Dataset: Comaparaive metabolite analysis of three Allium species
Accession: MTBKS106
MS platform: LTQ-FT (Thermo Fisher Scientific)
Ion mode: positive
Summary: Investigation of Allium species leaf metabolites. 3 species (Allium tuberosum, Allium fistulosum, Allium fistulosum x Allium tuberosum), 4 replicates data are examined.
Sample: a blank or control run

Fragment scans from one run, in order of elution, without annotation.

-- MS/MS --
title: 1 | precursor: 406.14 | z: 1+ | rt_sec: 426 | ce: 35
[226.27 6.3]
[316.93 100.0]
[332.19 7.8]
[346.89 7.1]
[360.04 7.2]
[362.87 10.3]
[364.69 16.5]
[365.30 6.2]
[369.87 8.1]
[380.29 6.4]
[387.38 11.3]
[388.41 31.1]
[389.16 8.7]
[389.79 8.7]
[390.97 47.5]
[391.87 8.3]
[396.89 7.4]
[398.66 18.2]

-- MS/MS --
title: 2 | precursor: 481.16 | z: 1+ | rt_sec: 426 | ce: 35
[434.48 3.0]
[437.18 4.4]
[439.91 100.0]
[457.35 4.8]
[464.90 4.4]
[466.03 5.8]

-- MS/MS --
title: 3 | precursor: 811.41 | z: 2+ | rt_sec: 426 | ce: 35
[666.11 11.0]
[680.06 45.7]
[681.02 9.9]
[722.64 14.1]
[723.47 3.7]
[727.75 4.7]
[736.61 100.0]
[737.52 16.5]
[788.15 18.1]
[788.98 4.8]
[793.30 6.9]
[794.20 4.2]
[994.37 4.0]
[1065.50 6.6]
[1164.55 17.0]
[1165.52 10.9]
[1221.53 6.9]
[1222.55 3.8]

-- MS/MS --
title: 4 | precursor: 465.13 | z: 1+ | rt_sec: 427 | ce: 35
[223.13 15.4]
[283.18 33.7]
[299.18 20.6]
[332.76 12.7]
[361.06 16.9]
[370.94 21.5]
[372.97 36.5]
[378.83 20.8]
[418.84 42.5]
[419.94 14.5]
[422.05 23.2]
[423.96 100.0]
[432.24 16.4]
[446.97 67.7]
[449.10 21.5]
[449.87 34.2]
[450.86 19.1]
[457.84 14.7]

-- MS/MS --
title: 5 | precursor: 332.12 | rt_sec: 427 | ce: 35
[223.10 14.3]
[235.20 14.2]
[260.04 12.3]
[276.07 14.6]
[286.05 16.9]
[286.85 14.7]
[287.78 36.0]
[289.87 13.7]
[290.87 100.0]
[300.04 19.9]
[304.04 80.9]
[305.06 13.8]
[305.96 15.7]
[313.26 13.9]
[314.09 41.0]
[315.88 21.3]
[317.12 54.0]
[318.96 14.9]

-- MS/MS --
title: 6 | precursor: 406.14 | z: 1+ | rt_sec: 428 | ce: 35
[255.53 10.7]
[299.07 19.6]
[315.92 11.6]
[316.91 100.0]
[325.78 7.7]
[333.43 16.0]
[334.96 8.1]
[338.85 11.5]
[360.98 8.8]
[364.80 17.6]
[365.45 23.4]
[375.09 7.1]
[379.31 6.2]
[382.84 9.2]
[388.84 7.9]
[390.06 13.3]
[391.05 19.7]
[391.92 22.7]

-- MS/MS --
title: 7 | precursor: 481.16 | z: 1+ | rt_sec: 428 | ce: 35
[419.13 3.0]
[434.89 5.1]
[438.18 4.1]
[439.92 100.0]
[442.82 4.0]
[449.86 3.3]
[455.69 3.0]
[456.79 5.1]
[457.79 5.7]
[463.33 3.8]
[465.84 6.6]

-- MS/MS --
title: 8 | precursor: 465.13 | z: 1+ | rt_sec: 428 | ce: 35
[208.38 9.4]
[223.28 9.1]
[283.13 21.6]
[296.99 14.1]
[341.12 9.9]
[361.07 7.3]
[371.12 14.3]
[372.81 13.6]
[393.23 7.4]
[418.88 20.9]
[423.72 23.8]
[426.19 7.5]
[441.45 7.3]
[442.43 9.1]
[446.80 100.0]
[449.19 11.1]
[450.13 16.0]
[450.93 9.1]

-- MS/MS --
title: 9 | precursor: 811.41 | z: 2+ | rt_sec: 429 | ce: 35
[666.07 23.1]
[679.85 54.2]
[680.58 45.1]
[722.66 22.6]
[728.14 8.3]
[736.28 86.0]
[736.99 100.0]
[737.90 7.7]
[787.93 16.2]
[788.76 25.1]
[793.61 12.4]
[801.70 9.2]
[1065.49 10.5]
[1066.47 7.6]
[1164.51 31.9]
[1165.53 15.2]
[1221.56 12.7]
[1222.59 7.3]

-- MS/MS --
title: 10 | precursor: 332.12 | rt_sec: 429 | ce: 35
[259.92 20.7]
[263.33 8.0]
[274.92 21.2]
[285.67 42.7]
[288.03 13.9]
[290.92 100.0]
[295.56 9.8]
[303.72 35.0]
[306.05 20.9]
[306.94 13.7]
[308.88 17.9]
[311.32 11.8]
[313.63 47.9]
[314.24 13.1]
[316.93 57.5]
[322.63 11.1]
[323.95 7.6]
[330.09 20.7]

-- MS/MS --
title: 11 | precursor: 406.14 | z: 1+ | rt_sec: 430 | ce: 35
[203.27 11.3]
[315.91 44.8]
[317.00 100.0]
[334.68 27.4]
[350.26 9.8]
[359.98 9.7]
[361.92 25.3]
[362.81 14.9]
[364.88 24.9]
[377.46 10.3]
[378.81 17.5]
[382.53 8.9]
[383.14 30.5]
[388.38 17.0]
[388.99 15.5]
[391.13 32.5]
[391.83 11.5]
[406.12 11.6]

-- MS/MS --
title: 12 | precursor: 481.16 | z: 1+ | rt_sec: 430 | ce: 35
[421.89 3.2]
[439.95 100.0]
[457.21 6.5]
[462.96 3.9]
[465.00 3.6]
[465.99 5.3]

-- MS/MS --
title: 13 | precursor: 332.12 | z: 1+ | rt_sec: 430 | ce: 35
[269.35 25.5]
[284.03 12.1]
[286.06 25.0]
[288.11 25.7]
[288.83 22.0]
[290.05 20.2]
[291.01 100.0]
[291.76 11.5]
[304.01 91.0]
[305.04 18.0]
[305.86 34.2]
[306.92 23.6]
[308.26 17.9]
[313.51 25.6]
[314.27 10.9]
[316.92 47.9]
[324.90 14.2]
[329.95 28.3]

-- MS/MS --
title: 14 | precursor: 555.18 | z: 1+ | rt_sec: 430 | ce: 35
[224.26 5.8]
[356.03 11.7]
[370.92 31.1]
[372.01 100.0]
[457.53 12.0]
[467.08 7.0]
[490.07 8.2]
[495.99 7.5]
[508.16 6.3]
[508.91 17.2]
[518.99 6.6]
[519.94 7.5]
[526.59 13.0]
[533.61 10.5]
[536.49 16.4]
[537.59 8.7]
[539.44 24.1]
[543.05 12.5]

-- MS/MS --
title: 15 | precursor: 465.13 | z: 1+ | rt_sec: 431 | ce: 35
[135.30 9.1]
[149.27 19.2]
[281.09 14.3]
[298.96 14.9]
[321.90 11.8]
[337.17 12.8]
[360.93 27.6]
[370.88 16.2]
[373.11 18.0]
[407.38 9.8]
[418.96 28.0]
[420.12 26.3]
[423.87 61.2]
[446.94 100.0]
[449.03 10.6]
[450.49 31.2]
[455.19 15.8]
[462.01 15.9]

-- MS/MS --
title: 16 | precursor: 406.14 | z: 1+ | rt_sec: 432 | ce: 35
[224.20 8.4]
[261.39 6.9]
[310.11 7.8]
[316.93 100.0]
[333.04 7.1]
[360.98 7.5]
[361.96 28.0]
[373.18 14.4]
[375.82 10.6]
[376.56 10.5]
[378.97 9.4]
[379.92 7.3]
[382.76 9.7]
[388.29 13.5]
[391.04 18.0]
[392.03 8.4]
[397.69 37.8]
[406.06 6.7]

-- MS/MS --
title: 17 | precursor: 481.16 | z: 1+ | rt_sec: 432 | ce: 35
[435.49 3.6]
[437.80 3.8]
[439.35 4.9]
[439.98 100.0]
[457.68 4.0]
[464.95 4.7]
[466.21 12.0]

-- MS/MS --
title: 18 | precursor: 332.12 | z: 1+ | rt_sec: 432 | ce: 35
[259.66 23.0]
[275.12 19.0]
[285.92 17.3]
[288.13 41.1]
[289.08 19.0]
[290.93 100.0]
[303.95 73.1]
[304.90 35.4]
[305.98 38.9]
[313.35 46.9]
[314.11 73.8]
[317.02 39.2]
[317.95 20.1]
[321.42 23.5]
[322.13 29.4]
[324.67 35.0]
[325.76 52.4]
[329.85 22.5]

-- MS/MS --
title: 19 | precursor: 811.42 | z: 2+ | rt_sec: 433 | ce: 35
[666.10 10.8]
[680.11 48.1]
[681.01 11.0]
[722.37 8.3]
[723.17 6.6]
[736.59 100.0]
[737.49 17.7]
[788.18 16.8]
[789.14 4.1]
[793.20 6.7]
[794.08 4.3]
[801.72 5.5]
[1065.52 8.0]
[1066.54 4.1]
[1164.55 17.9]
[1165.59 9.3]
[1221.62 6.8]
[1222.66 4.3]

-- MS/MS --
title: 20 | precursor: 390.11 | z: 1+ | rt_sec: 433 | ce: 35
[119.10 6.0]
[149.09 12.0]
[150.07 9.5]
[167.02 5.6]
[223.96 8.0]
[281.32 8.3]
[282.17 12.7]
[297.07 68.1]
[298.03 100.0]
[308.14 9.8]
[334.05 5.2]
[344.14 17.2]
[346.15 6.2]
[348.97 13.4]
[361.64 9.0]
[371.23 11.5]
[371.96 50.8]
[376.02 11.3]

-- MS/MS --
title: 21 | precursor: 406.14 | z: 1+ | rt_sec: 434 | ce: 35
[156.98 16.6]
[227.09 26.4]
[316.82 99.1]
[318.85 26.1]
[327.96 18.8]
[350.90 25.4]
[360.79 19.6]
[362.86 18.2]
[369.00 25.8]
[370.02 33.4]
[374.24 20.7]
[379.83 20.9]
[383.07 41.0]
[387.91 100.0]
[391.04 54.0]
[392.00 37.5]
[395.69 20.0]
[405.93 35.8]

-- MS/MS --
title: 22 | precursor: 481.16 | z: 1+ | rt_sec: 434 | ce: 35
[318.86 3.4]
[434.89 6.2]
[439.87 100.0]
[453.04 3.3]
[457.06 5.0]
[457.88 5.6]
[462.97 3.3]
[465.90 4.9]

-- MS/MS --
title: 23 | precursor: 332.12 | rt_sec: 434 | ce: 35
[244.06 8.7]
[260.04 18.4]
[270.01 7.5]
[276.14 14.3]
[287.00 15.6]
[288.12 20.7]
[289.07 20.6]
[290.88 100.0]
[294.46 20.0]
[303.84 41.7]
[305.93 21.6]
[313.76 38.1]
[314.39 10.5]
[315.75 20.4]
[316.99 27.5]
[323.17 9.7]
[328.23 19.3]
[329.96 16.6]

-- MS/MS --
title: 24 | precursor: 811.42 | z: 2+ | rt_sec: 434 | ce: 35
[666.09 12.0]
[680.11 48.2]
[680.99 9.0]
[722.68 11.8]
[736.60 100.0]
[737.49 19.3]
[788.08 16.2]
[789.04 4.8]
[793.21 8.1]
[802.04 4.2]
[994.43 4.2]
[1065.49 7.6]
[1066.54 5.0]
[1164.53 16.1]
[1165.53 8.4]
[1166.57 3.3]
[1221.60 7.3]
[1222.57 4.5]

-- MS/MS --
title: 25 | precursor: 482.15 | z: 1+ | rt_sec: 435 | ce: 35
[277.04 3.6]
[382.91 3.7]
[394.00 4.8]
[408.15 5.8]
[428.71 7.0]
[435.90 16.7]
[437.16 7.0]
[438.07 5.7]
[440.22 16.0]
[440.92 100.0]
[444.06 4.4]
[450.98 4.6]
[453.04 11.8]
[458.27 4.2]
[464.13 35.8]
[466.13 9.7]
[467.06 15.1]
[472.70 11.3]

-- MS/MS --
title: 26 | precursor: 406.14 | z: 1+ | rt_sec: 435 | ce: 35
[265.41 8.3]
[316.88 100.0]
[325.12 8.2]
[327.25 10.0]
[331.15 17.7]
[332.07 10.2]
[362.96 19.5]
[364.79 20.4]
[373.17 12.0]
[375.33 6.5]
[380.88 17.2]
[382.53 10.0]
[388.09 31.1]
[390.30 12.2]
[391.14 44.2]
[396.75 6.8]
[397.69 27.5]
[404.05 17.5]

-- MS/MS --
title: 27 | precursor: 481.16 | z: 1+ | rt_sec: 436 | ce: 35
[434.89 6.9]
[439.79 100.0]
[443.22 4.2]
[445.07 3.7]
[456.99 5.3]
[463.01 3.7]

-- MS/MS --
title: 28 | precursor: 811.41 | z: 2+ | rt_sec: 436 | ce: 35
[665.88 8.3]
[666.62 6.6]
[680.12 51.1]
[681.07 10.1]
[722.66 11.3]
[727.63 4.7]
[736.60 100.0]
[737.50 17.8]
[787.91 13.7]
[788.64 10.0]
[793.17 7.4]
[794.07 5.1]
[801.76 5.6]
[1065.52 7.6]
[1164.56 17.0]
[1165.61 11.8]
[1221.63 7.3]
[1222.61 4.5]

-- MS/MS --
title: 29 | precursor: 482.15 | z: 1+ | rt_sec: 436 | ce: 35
[368.11 6.0]
[397.17 5.0]
[435.99 24.1]
[439.21 15.3]
[440.22 39.0]
[440.97 100.0]
[449.85 6.1]
[452.83 13.4]
[453.92 10.0]
[456.46 6.3]
[458.31 5.8]
[458.95 5.4]
[463.63 12.3]
[464.66 4.8]
[465.95 8.8]
[467.06 26.1]
[467.79 11.2]
[472.30 8.5]

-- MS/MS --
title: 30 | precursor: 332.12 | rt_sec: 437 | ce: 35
[136.18 14.3]
[244.09 10.7]
[258.14 12.0]
[277.98 14.9]
[285.35 12.2]
[287.84 32.9]
[288.76 16.7]
[291.03 100.0]
[299.51 36.7]
[304.17 20.7]
[306.10 27.4]
[308.87 72.9]
[310.16 24.1]
[313.53 43.0]
[314.70 15.5]
[315.99 28.9]
[316.97 31.8]
[329.18 11.9]

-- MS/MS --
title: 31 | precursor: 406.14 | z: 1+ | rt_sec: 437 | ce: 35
[270.28 19.2]
[315.90 70.0]
[316.87 67.7]
[334.05 16.2]
[342.31 21.2]
[359.99 27.1]
[362.33 55.1]
[362.97 100.0]
[369.40 16.5]
[373.90 25.8]
[376.93 18.8]
[384.71 29.3]
[388.20 78.4]
[390.35 54.4]
[391.23 41.9]
[392.16 17.7]
[393.04 20.0]
[397.82 16.4]

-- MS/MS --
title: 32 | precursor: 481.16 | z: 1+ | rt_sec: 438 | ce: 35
[434.92 4.6]
[435.73 3.1]
[437.75 5.9]
[439.98 100.0]
[457.26 9.1]
[462.87 3.3]
[465.98 6.7]

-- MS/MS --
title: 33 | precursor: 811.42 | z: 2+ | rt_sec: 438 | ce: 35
[666.08 14.5]
[680.07 41.9]
[681.08 10.6]
[722.69 13.2]
[727.65 4.2]
[736.60 100.0]
[737.41 17.6]
[738.04 4.1]
[788.12 18.9]
[789.08 4.8]
[793.58 8.6]
[801.70 4.9]
[994.49 5.0]
[1065.51 11.2]
[1164.57 17.2]
[1165.59 9.5]
[1221.51 5.6]
[1222.51 3.8]

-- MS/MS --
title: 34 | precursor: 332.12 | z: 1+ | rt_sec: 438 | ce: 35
[260.21 24.9]
[274.08 10.6]
[286.06 28.5]
[286.94 9.1]
[287.69 10.1]
[288.91 14.2]
[290.90 100.0]
[299.84 12.2]
[301.72 17.9]
[303.87 76.7]
[305.97 14.7]
[311.37 11.9]
[312.96 10.7]
[314.37 21.6]
[315.99 29.7]
[316.83 10.0]
[318.06 14.1]
[322.03 9.1]

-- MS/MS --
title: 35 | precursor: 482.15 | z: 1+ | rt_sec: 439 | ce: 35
[283.37 4.3]
[368.15 4.9]
[407.93 4.6]
[426.96 6.6]
[435.89 8.5]
[437.16 7.0]
[438.99 8.5]
[439.91 12.7]
[440.97 100.0]
[446.45 7.1]
[455.54 5.8]
[458.04 5.7]
[463.81 10.1]
[464.44 6.7]
[465.33 5.4]
[466.12 13.9]
[466.93 24.5]
[467.98 4.4]

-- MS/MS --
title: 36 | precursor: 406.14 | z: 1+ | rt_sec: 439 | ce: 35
[276.82 13.0]
[316.66 100.0]
[362.32 31.4]
[363.28 15.5]
[364.09 25.2]
[376.22 15.3]
[378.04 41.7]
[382.91 27.2]
[388.13 17.8]
[388.73 13.0]
[389.35 17.0]
[390.95 57.4]
[391.75 20.5]
[393.54 21.1]
[396.82 42.7]
[398.08 21.0]
[402.16 36.1]
[406.09 16.0]

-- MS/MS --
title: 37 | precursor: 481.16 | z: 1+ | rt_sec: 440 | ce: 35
[407.57 3.8]
[424.89 3.6]
[434.69 4.0]
[439.86 100.0]
[443.08 3.7]
[452.61 3.0]
[462.60 3.1]
[463.62 3.7]
[465.27 13.7]
[466.11 3.7]

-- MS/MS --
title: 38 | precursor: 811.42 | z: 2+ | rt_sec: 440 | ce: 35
[665.82 6.9]
[666.58 7.3]
[680.07 45.3]
[681.01 6.5]
[722.34 4.6]
[722.96 6.3]
[727.72 4.3]
[736.62 100.0]
[737.47 16.7]
[788.11 15.1]
[789.18 3.7]
[793.19 6.7]
[801.64 5.5]
[1065.45 5.5]
[1066.48 3.7]
[1164.53 13.1]
[1165.57 10.6]
[1221.54 5.5]

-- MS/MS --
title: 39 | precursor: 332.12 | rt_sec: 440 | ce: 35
[259.98 18.3]
[276.29 16.3]
[277.07 14.5]
[286.17 14.3]
[287.94 14.3]
[289.12 18.2]
[290.91 100.0]
[303.90 38.2]
[305.10 23.2]
[305.92 16.0]
[306.87 14.6]
[308.73 17.6]
[310.94 15.5]
[313.85 92.3]
[316.21 19.0]
[317.16 29.0]
[321.64 14.5]
[323.68 27.0]

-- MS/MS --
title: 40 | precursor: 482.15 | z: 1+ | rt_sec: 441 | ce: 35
[297.10 4.0]
[353.13 6.0]
[368.07 8.8]
[408.92 5.3]
[415.47 6.6]
[435.72 20.2]
[438.00 3.8]
[439.03 8.8]
[439.96 9.6]
[440.88 100.0]
[447.08 11.3]
[452.82 5.6]
[463.86 3.9]
[464.58 11.2]
[466.94 21.0]
[467.96 7.8]
[469.14 4.4]
[472.75 4.8]

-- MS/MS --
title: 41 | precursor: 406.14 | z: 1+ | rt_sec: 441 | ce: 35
[309.61 8.7]
[316.18 27.7]
[316.90 100.0]
[321.67 12.6]
[327.33 10.7]
[331.84 7.6]
[333.71 17.9]
[335.90 9.5]
[360.75 15.3]
[361.92 17.0]
[362.88 48.0]
[380.77 9.5]
[388.11 8.6]
[388.89 14.9]
[389.99 10.6]
[390.80 17.0]
[391.94 10.7]
[393.86 25.3]

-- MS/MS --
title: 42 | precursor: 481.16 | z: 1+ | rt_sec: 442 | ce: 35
[434.74 10.7]
[439.88 100.0]
[457.81 7.5]
[462.94 5.1]
[465.87 3.8]

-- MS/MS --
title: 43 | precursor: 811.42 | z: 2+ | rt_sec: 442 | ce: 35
[666.07 10.5]
[679.82 25.7]
[680.52 27.5]
[722.74 12.7]
[727.71 3.8]
[736.60 100.0]
[737.54 15.6]
[788.10 16.8]
[793.27 5.5]
[794.08 4.2]
[801.75 7.1]
[994.51 3.8]
[1065.46 6.3]
[1066.51 5.0]
[1164.58 15.8]
[1165.54 8.3]
[1221.63 5.1]
[1222.69 4.5]

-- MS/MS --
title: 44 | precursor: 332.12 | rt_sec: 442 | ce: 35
[222.65 20.0]
[226.13 13.0]
[233.09 27.5]
[256.14 15.9]
[276.06 34.7]
[287.89 32.5]
[288.84 19.3]
[289.60 22.5]
[290.82 100.0]
[299.16 17.0]
[304.07 47.3]
[306.35 18.0]
[314.08 48.2]
[316.94 38.1]
[317.84 44.7]
[321.56 15.1]
[327.94 18.2]
[329.93 23.0]

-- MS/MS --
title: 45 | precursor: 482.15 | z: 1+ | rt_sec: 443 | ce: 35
[240.98 6.7]
[365.01 9.5]
[367.73 6.4]
[423.09 12.5]
[435.84 43.3]
[437.02 19.0]
[439.23 7.1]
[440.42 44.3]
[441.02 100.0]
[450.36 6.5]
[452.74 15.4]
[453.62 7.7]
[458.56 11.3]
[464.00 13.4]
[464.97 9.3]
[465.99 7.5]
[467.09 71.0]
[474.55 6.6]

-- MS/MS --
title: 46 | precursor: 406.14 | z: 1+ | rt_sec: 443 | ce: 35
[142.30 9.0]
[153.05 12.4]
[216.15 19.8]
[229.13 22.4]
[296.16 12.1]
[316.84 81.9]
[331.00 17.1]
[332.85 12.5]
[333.87 9.7]
[348.82 14.0]
[360.25 12.5]
[362.24 50.0]
[362.89 20.1]
[364.81 17.7]
[379.67 16.4]
[389.18 15.6]
[390.96 100.0]
[397.43 21.5]

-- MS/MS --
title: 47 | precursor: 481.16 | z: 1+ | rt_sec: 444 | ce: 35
[318.89 8.1]
[435.00 3.5]
[436.87 3.8]
[437.90 3.8]
[439.86 100.0]
[443.07 5.0]
[454.07 3.6]
[457.25 5.8]
[462.86 3.3]
[466.00 11.5]

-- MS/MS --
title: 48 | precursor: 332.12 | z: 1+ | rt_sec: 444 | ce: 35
[194.08 13.7]
[245.00 16.9]
[260.07 22.2]
[269.44 11.8]
[276.08 22.4]
[276.93 22.5]
[288.03 47.7]
[290.47 31.9]
[291.08 100.0]
[297.12 17.8]
[302.85 12.2]
[303.81 44.6]
[305.96 54.2]
[314.10 35.7]
[315.93 27.6]
[316.97 43.3]
[321.55 13.7]
[329.98 20.5]

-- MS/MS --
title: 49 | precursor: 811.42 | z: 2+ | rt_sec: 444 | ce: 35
[666.06 14.1]
[680.09 45.3]
[680.98 10.7]
[722.59 11.6]
[723.62 4.0]
[727.74 4.4]
[736.60 100.0]
[737.47 20.7]
[788.15 18.1]
[788.98 3.8]
[793.22 8.6]
[794.13 4.3]
[802.01 4.7]
[1065.54 8.2]
[1164.54 15.3]
[1165.57 10.8]
[1221.54 5.5]
[1222.55 4.1]

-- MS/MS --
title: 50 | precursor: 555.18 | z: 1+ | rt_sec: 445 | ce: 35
[355.06 8.5]
[356.04 12.0]
[370.97 36.5]
[372.03 100.0]
[424.08 9.8]
[457.57 19.3]
[462.59 7.4]
[499.70 9.9]
[508.70 8.4]
[512.22 10.4]
[519.73 14.5]
[526.66 7.4]
[534.08 14.1]
[534.74 12.1]
[536.54 26.8]
[537.48 16.4]
[538.47 7.7]
[540.03 19.6]

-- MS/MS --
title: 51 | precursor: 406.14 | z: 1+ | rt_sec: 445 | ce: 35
[315.67 16.9]
[316.94 100.0]
[321.02 12.2]
[332.03 12.9]
[334.05 10.5]
[334.68 11.9]
[347.00 14.8]
[350.96 16.1]
[363.02 47.7]
[363.82 11.1]
[364.92 12.9]
[366.91 11.4]
[370.01 19.1]
[380.63 25.1]
[381.87 19.2]
[385.08 14.8]
[388.04 24.9]
[391.55 95.0]

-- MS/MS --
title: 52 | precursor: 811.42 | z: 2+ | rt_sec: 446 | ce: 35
[665.76 7.2]
[666.52 8.6]
[680.14 54.5]
[681.05 11.5]
[722.37 8.3]
[723.01 8.1]
[728.11 5.3]
[736.58 100.0]
[737.52 20.5]
[788.15 18.2]
[793.63 8.6]
[801.77 7.2]
[994.42 5.4]
[1065.53 7.1]
[1164.52 18.7]
[1165.58 11.3]
[1221.65 6.7]
[1222.64 4.7]

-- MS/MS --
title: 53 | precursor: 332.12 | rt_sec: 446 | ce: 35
[260.35 16.6]
[276.81 18.8]
[284.36 22.4]
[286.03 26.9]
[288.93 29.5]
[290.02 33.8]
[290.83 100.0]
[303.88 61.9]
[304.73 26.2]
[305.99 48.0]
[306.83 20.5]
[311.97 19.1]
[313.63 39.4]
[314.26 25.3]
[317.38 53.7]
[320.68 18.9]
[328.28 16.8]
[330.10 36.5]

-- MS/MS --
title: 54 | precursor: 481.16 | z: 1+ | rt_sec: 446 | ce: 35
[434.97 5.8]
[435.86 5.5]
[439.90 100.0]
[449.04 3.8]
[457.70 4.1]
[462.95 5.5]
[465.15 6.0]

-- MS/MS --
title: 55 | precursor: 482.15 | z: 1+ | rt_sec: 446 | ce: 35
[224.30 4.0]
[397.13 3.9]
[419.70 5.4]
[423.10 4.8]
[426.88 3.3]
[435.80 20.3]
[437.21 3.7]
[437.95 14.1]
[439.15 4.3]
[440.86 100.0]
[453.90 4.1]
[458.67 6.2]
[460.88 5.7]
[463.66 20.4]
[464.75 4.7]
[465.91 6.9]
[467.04 21.5]
[472.17 3.4]

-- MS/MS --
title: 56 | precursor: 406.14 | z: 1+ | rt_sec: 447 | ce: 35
[275.91 19.6]
[316.77 100.0]
[321.78 29.1]
[329.32 8.0]
[346.97 12.1]
[359.86 17.9]
[360.84 9.3]
[362.27 35.8]
[365.41 13.8]
[367.67 9.7]
[368.68 16.1]
[369.90 9.4]
[377.84 19.7]
[387.37 25.5]
[388.24 39.0]
[389.93 28.3]
[391.40 48.9]
[403.76 19.4]

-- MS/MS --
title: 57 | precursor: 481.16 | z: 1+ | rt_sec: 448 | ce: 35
[435.05 9.1]
[435.97 3.5]
[439.92 100.0]
[444.89 3.4]
[454.40 3.9]
[457.50 3.9]
[464.79 5.8]

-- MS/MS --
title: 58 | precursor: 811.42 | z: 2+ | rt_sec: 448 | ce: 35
[666.15 15.0]
[680.09 50.0]
[681.01 11.8]
[722.36 7.4]
[723.14 10.9]
[728.63 4.1]
[736.58 100.0]
[737.51 19.8]
[787.79 7.9]
[788.55 12.5]
[793.44 10.6]
[801.99 5.8]
[994.51 4.8]
[1065.55 8.3]
[1164.51 18.1]
[1165.58 10.3]
[1221.58 6.0]
[1222.54 4.8]

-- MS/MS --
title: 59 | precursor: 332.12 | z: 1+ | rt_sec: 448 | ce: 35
[223.25 6.6]
[257.99 12.0]
[260.39 6.9]
[269.74 9.2]
[286.11 9.4]
[286.87 10.9]
[287.93 19.0]
[289.17 19.5]
[290.86 100.0]
[293.99 10.9]
[299.92 9.1]
[303.96 12.8]
[304.87 12.9]
[308.72 17.1]
[311.85 11.9]
[314.25 13.4]
[324.46 11.8]
[331.89 12.0]

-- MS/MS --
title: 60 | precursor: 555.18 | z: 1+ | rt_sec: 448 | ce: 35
[356.21 19.2]
[370.93 75.6]
[371.99 100.0]
[460.68 13.7]
[461.67 13.7]
[499.25 19.3]
[508.79 38.9]
[519.16 36.8]
[519.94 33.7]
[533.10 15.2]
[534.91 17.2]
[536.23 18.6]
[536.85 36.8]
[537.51 32.6]
[538.14 13.3]
[539.92 19.8]
[542.75 50.7]
[548.57 18.2]
